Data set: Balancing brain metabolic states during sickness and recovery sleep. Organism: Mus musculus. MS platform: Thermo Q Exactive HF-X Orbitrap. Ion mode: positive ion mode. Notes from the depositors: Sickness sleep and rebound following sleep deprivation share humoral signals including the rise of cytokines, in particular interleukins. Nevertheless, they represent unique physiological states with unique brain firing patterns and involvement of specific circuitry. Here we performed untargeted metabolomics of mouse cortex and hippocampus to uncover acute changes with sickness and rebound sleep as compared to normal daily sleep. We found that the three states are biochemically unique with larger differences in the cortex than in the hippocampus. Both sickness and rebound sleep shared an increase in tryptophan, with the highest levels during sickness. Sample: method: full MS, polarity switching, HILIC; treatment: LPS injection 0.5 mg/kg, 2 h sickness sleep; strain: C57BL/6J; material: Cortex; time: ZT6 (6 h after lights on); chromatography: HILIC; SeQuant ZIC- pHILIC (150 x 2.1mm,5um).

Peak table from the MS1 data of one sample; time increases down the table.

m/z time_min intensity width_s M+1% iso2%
391.960 7.92 3.1e5 18 26 -
90.091 7.94 1.3e6 12 - -
250.051 7.94 7.7e5 76 - -
246.145 7.96 7.0e5 9 - -
205.068 7.98 2.2e6 8 9 -
183.086 7.98 1.8e6 8 - -
200.113 7.98 4.1e5 9 - -
378.150 7.98 3.9e5 8 - -
129.055 7.98 3.4e5 9 - -
111.044 7.98 3.3e5 39 - -
165.076 7.98 2.8e5 10 - -
282.119 7.99 5.3e6 12 9 -
212.090 7.99 7.2e5 6 - -
150.077 7.99 7.1e5 11 - -
277.089 7.99 3.1e5 8 - -
131.162 7.99 2.6e5 26 - -
111.117 8.01 4.8e5 201 - -
157.122 8.01 3.6e5 110 - -
70.065 8.01 3.1e5 11 - -
116.071 8.03 4.5e6 5 - -
204.123 8.03 1.4e6 6 - -
248.113 8.03 8.6e5 11 14 -
163.116 8.03 7.5e5 7 - -
350.101 8.03 6.2e5 11 - -
112.087 8.03 4.4e5 6 - -
272.134 8.03 3.6e5 9 - -
358.170 8.03 3.1e5 10 - -
332.075 8.03 3.0e5 10 - -
139.119 8.03 3.0e5 8 - -
180.087 8.05 6.8e5 12 - -
104.079 8.05 2.8e5 36 - -
125.071 8.07 2.5e6 6 - -
413.176 8.09 2.7e6 9 19 -
348.069 8.09 1.4e6 12 12 -
543.182 8.09 8.7e5 11 16 -
641.200 8.09 8.6e5 8 22 -
146.980 8.09 7.0e5 76 - -
220.190 8.09 4.6e5 16 - -
229.118 8.09 2.8e5 30 - -
322.106 8.11 1.9e6 9 15 -
212.101 8.11 1.2e6 34 - -
121.028 8.11 1.1e6 10 - -
423.182 8.11 1.0e6 32 16 -
256.081 8.11 7.7e5 10 - -
197.044 8.11 5.7e5 10 - -
112.076 8.11 3.6e5 17 - -
151.039 8.11 3.4e5 11 - -
196.060 8.11 3.2e5 10 - -
395.166 8.11 3.2e5 10 - -
232.081 8.11 3.0e5 10 - -
314.084 8.13 9.3e5 10 13 -
122.084 8.13 6.4e5 6 - -
356.090 8.13 4.2e5 14 - -
214.071 8.13 3.6e5 12 - -
250.092 8.13 2.9e5 9 - -
414.086 8.13 2.6e5 11 - -
349.117 8.15 5.8e6 21 12 -
170.092 8.15 5.1e6 16 - -
125.071 8.15 2.6e6 8 - -
132.065 8.15 4.2e5 11 - -
261.119 8.16 3.3e5 8 - -
176.128 8.16 2.6e5 12 - -
210.061 8.18 1.7e6 26 - -
176.971 8.20 2.3e6 28 - -
148.060 8.20 4.1e5 36 - -
176.092 8.22 1.3e6 11 - -
385.128 8.24 4.5e6 9 14 5
192.050 8.24 4.4e6 30 6 -
174.040 8.24 9.6e5 26 - -
362.101 8.24 6.7e5 10 - -
212.122 8.24 6.0e5 7 - -
90.055 8.24 4.8e5 11 - -
102.055 8.26 1.7e6 3 - -
134.081 8.26 1.4e6 13 - -
193.998 8.26 8.2e5 41 - -
124.087 8.28 4.9e6 13 - -
364.117 8.28 2.7e6 17 - -
308.091 8.28 2.6e6 32 - -
263.073 8.28 1.9e6 10 10 -
384.149 8.28 2.9e5 16 - -
380.972 8.28 2.7e5 8 - -
376.017 8.28 2.6e5 7 - -
162.112 8.30 4.6e6 4 - -
116.071 8.30 2.9e6 4 - -
122.084 8.30 1.7e6 4 - -
204.123 8.30 6.6e5 4 - -
187.060 8.30 5.9e5 12 - -
298.039 8.30 4.7e5 10 - -
169.049 8.30 4.2e5 11 - -
104.079 8.30 3.2e5 18 - -
156.991 8.30 2.7e5 49 - -
133.105 8.30 2.6e5 13 - -
290.134 8.31 1.3e6 9 11 -
168.077 8.31 7.4e5 8 - -
120.076 8.31 7.3e5 6 - -
346.106 8.31 5.6e5 19 - -
223.081 8.31 5.2e5 11 - -
97.028 8.31 4.9e5 10 - -
233.149 8.31 4.2e5 10 - -
104.073 8.31 2.6e5 7 - -
212.119 8.33 1.2e6 9 - -
198.953 8.33 5.2e5 15 - -
213.092 8.33 5.0e5 65 - -
574.094 8.33 4.0e5 8 - -
199.021 8.33 3.5e5 8 - -
161.092 8.33 3.4e5 10 - -
622.787 8.33 3.1e5 11 64 -
389.104 8.33 2.9e5 12 - -
263.002 8.33 2.8e5 11 - -
74.060 8.35 6.0e6 6 - -
177.039 8.35 3.6e6 12 - -
265.085 8.35 1.7e6 9 11 -
212.089 8.35 1.3e6 21 - -
120.076 8.35 1.2e6 4 - -
296.097 8.35 1.2e6 8 - -
360.149 8.35 8.2e5 8 - -
194.066 8.35 7.5e5 12 - -
480.115 8.35 5.5e5 7 - -
361.057 8.35 4.9e5 8 - -
120.062 8.35 4.2e5 7 - -
141.018 8.35 3.8e5 11 - -
383.039 8.35 3.6e5 7 - -
304.083 8.35 3.4e5 8 - -
309.094 8.35 3.2e5 19 - -
358.197 8.35 2.6e5 7 - -
128.107 8.37 4.5e6 50 - -
148.004 8.37 1.8e6 7 - -
78.067 8.37 1.7e6 10 - -
118.123 8.37 1.5e6 15 - -
212.090 8.37 1.1e6 11 - -
212.069 8.37 1.1e6 6 - -
203.139 8.37 5.5e5 8 - -
101.071 8.37 4.5e5 48 - -
365.120 8.37 4.3e5 18 - -
166.086 8.37 3.8e5 13 - -
304.150 8.37 3.3e5 8 - -
331.153 8.37 2.9e5 10 - -
256.165 8.37 2.8e5 36 - -
107.065 8.39 4.8e6 9 - -
124.073 8.39 1.9e6 9 - -
245.080 8.39 1.6e6 10 - -
95.013 8.39 5.1e5 11 - -
121.062 8.39 4.8e5 10 - -
301.985 8.39 3.8e5 8 - -
301.108 8.39 2.7e5 7 - -
773.076 8.41 8.0e5 6 - -
212.121 8.41 7.6e5 4 - -
495.109 8.41 6.5e5 6 - -
250.090 8.41 5.5e5 7 - -
276.191 8.41 5.5e5 10 - -
398.033 8.41 5.3e5 8 - -
523.047 8.41 5.1e5 6 - -
124.079 8.41 4.0e5 8 - -
212.104 8.41 3.7e5 13 - -
775.072 8.41 2.9e5 4 - -
120.068 8.43 7.1e5 8 - -
620.123 8.43 5.8e5 4 - -
552.083 8.43 4.4e5 7 - -
247.129 8.43 4.1e5 8 - -
89.071 8.43 2.6e5 13 - -
241.129 8.45 4.5e6 9 12 -
108.011 8.45 1.2e6 4 - -
117.091 8.45 2.9e5 13 - -
170.058 8.46 5.4e6 8 - -
126.019 8.46 3.2e6 4 - -
751.094 8.46 2.0e6 14 - -
124.999 8.46 1.1e6 8 - -
282.099 8.46 5.3e5 6 - -
89.079 8.46 4.9e5 7 - -
191.102 8.48 5.9e6 8 9 -
688.587 8.48 1.5e6 14 45 -
442.127 8.48 1.3e6 7 - -
697.100 8.48 9.3e5 11 - -
689.088 8.48 5.8e5 4 119 -
939.614 8.48 4.7e5 6 - -
280.162 8.48 4.6e5 24 - -
768.622 8.48 4.3e5 4 - -
441.131 8.48 4.2e5 3 - -
203.055 8.48 3.2e5 28 - -
98.984 8.50 1.5e6 8 - -
171.096 8.50 5.2e5 28 - -
126.026 8.52 3.1e6 16 - -
876.108 8.52 2.4e6 12 - -
174.087 8.52 1.8e6 11 - -
86.096 8.52 1.1e6 4 - -
469.197 8.52 8.1e5 10 - -
814.102 8.52 5.5e5 7 - -
88.112 8.52 4.9e5 11 - -
89.060 8.52 4.9e5 7 - -
174.076 8.52 4.2e5 7 - -
258.133 8.54 3.1e6 9 - -
518.092 8.54 1.9e6 9 - -
768.121 8.54 1.5e6 11 50 -
240.099 8.54 1.2e6 8 - -
378.047 8.54 1.1e6 7 - -
752.093 8.54 9.9e5 9 71 -
108.011 8.56 4.7e6 11 - -
258.086 8.56 3.8e6 7 - -
258.095 8.56 2.2e6 12 - -
86.096 8.56 1.6e6 7 - -
